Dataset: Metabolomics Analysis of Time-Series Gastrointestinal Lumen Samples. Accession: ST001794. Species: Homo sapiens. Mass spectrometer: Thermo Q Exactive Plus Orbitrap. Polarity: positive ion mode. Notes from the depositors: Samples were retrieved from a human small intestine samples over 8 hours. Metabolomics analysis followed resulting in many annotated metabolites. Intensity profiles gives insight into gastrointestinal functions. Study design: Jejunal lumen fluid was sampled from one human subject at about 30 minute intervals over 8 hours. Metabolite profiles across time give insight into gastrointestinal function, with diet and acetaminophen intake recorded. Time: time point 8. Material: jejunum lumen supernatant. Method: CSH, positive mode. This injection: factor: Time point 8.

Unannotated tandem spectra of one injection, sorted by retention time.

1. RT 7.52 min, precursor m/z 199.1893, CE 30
199.189 (100) / 74.097 (1) / 100.076 (1)

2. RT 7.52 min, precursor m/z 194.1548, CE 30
194.155 (100) / 135.045 (3) / 98.060 (1)

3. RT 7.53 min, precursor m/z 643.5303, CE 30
643.529 (100) / 200.873 (2) / 339.293 (1) / 628.314 (1) / 182.953 (1)

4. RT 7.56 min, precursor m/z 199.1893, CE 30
199.189 (100) / 74.097 (1) / 83.086 (1)

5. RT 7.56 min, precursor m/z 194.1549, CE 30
194.155 (100) / 135.044 (3) / 98.060 (1)

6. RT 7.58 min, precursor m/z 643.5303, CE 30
643.530 (100) / 71.500 (3) / 202.522 (2) / 71.505 (2) / 126.986 (2) / 80.938 (1)

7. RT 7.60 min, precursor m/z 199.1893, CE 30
199.189 (100) / 74.097 (1)

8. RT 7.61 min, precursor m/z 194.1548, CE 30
194.155 (100) / 135.045 (3) / 98.060 (1)

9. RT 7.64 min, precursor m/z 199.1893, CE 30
199.189 (100) / 74.097 (1) / 100.076 (1)

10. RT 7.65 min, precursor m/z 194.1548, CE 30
194.155 (100) / 135.045 (3) / 98.060 (1)

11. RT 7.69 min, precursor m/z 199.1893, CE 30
199.189 (100) / 74.097 (1) / 100.076 (1)

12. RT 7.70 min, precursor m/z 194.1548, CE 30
194.155 (100) / 135.045 (3) / 98.060 (1)
